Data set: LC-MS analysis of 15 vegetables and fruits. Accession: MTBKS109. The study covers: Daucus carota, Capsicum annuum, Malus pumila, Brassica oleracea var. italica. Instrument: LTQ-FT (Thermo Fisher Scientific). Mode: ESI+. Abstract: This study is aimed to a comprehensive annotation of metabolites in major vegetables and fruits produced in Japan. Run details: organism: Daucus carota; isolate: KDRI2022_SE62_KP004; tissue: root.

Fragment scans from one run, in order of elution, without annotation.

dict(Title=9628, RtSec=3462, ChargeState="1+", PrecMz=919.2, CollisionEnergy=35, mz=np.array([287.0]), height=np.array([100]))

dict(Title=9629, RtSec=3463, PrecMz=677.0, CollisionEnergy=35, mz=np.array([345.0, 384.4, 428.3, 472.0, 497.6, 517.2, 535.4, 583.2, 589.1, 612.4, 615.2, 616.3, 627.4, 631.5, 632.4, 646.4, 657.6, 658.6]), height=np.array([23, 26, 17, 33, 30, 43, 13, 28, 20, 25, 29, 40, 25, 46, 35, 54, 37, 100]))

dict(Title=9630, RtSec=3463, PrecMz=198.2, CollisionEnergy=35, mz=np.array([68.8, 78.9, 80.9, 82.9, 92.9, 94.9, 96.8, 99.9, 107.0, 111.0, 113.9, 121.0, 125.0, 128.1, 151.9, 156.1, 163.1, 180.0]), height=np.array([43, 26, 55, 93, 39, 50, 100, 26, 60, 45, 28, 57, 20, 23, 28, 22, 20, 56]))

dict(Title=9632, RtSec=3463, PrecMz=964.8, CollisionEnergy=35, mz=np.array([353.3, 412.5, 566.1, 575.0, 663.1, 910.7, 926.2, 933.8, 946.0]), height=np.array([98, 58, 39, 34, 20, 100, 64, 37, 18]))

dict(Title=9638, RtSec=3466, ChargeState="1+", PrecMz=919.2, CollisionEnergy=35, mz=np.array([287.0]), height=np.array([100]))

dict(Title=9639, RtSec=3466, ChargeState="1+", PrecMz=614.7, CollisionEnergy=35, mz=np.array([199.3, 210.8, 283.1, 346.5, 356.1, 373.2, 439.1, 449.3, 467.0, 485.1, 543.3, 553.2, 568.6, 578.4, 579.2, 596.2, 597.7, 605.7]), height=np.array([26, 19, 19, 15, 20, 17, 17, 18, 94, 29, 16, 16, 21, 69, 44, 100, 22, 19]))

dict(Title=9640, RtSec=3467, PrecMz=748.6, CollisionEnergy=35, mz=np.array([354.4, 355.2, 415.5, 428.9, 479.0, 506.1, 544.4, 552.3, 568.1, 585.5, 616.7, 636.9, 652.8, 670.4, 686.2, 704.3, 711.9, 731.3]), height=np.array([13, 32, 50, 29, 10, 15, 30, 12, 19, 37, 16, 100, 10, 46, 79, 35, 15, 17]))

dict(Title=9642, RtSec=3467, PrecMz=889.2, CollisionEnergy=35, mz=np.array([269.0, 287.1, 581.3, 595.2, 812.1, 862.7, 875.6]), height=np.array([5, 100, 4, 2, 2, 2, 4]))

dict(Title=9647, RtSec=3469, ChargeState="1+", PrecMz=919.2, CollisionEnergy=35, mz=np.array([287.0]), height=np.array([100]))

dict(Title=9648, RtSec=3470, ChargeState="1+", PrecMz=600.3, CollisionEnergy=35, mz=np.array([293.3, 325.0, 435.3, 453.3, 471.2, 525.3, 582.2]), height=np.array([10, 2, 6, 100, 49, 23, 20]))

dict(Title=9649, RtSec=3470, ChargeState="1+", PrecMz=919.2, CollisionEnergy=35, mz=np.array([287.0, 288.0]), height=np.array([100, 33]))

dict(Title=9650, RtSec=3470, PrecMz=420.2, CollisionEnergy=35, mz=np.array([127.0, 135.1, 136.9, 153.8, 231.0, 248.9, 339.3, 349.7, 357.3, 367.2, 371.2, 374.3, 375.8, 377.2, 384.4, 385.3, 402.2, 410.7]), height=np.array([5, 5, 11, 7, 17, 100, 6, 6, 17, 6, 8, 6, 9, 6, 6, 7, 18, 20]))
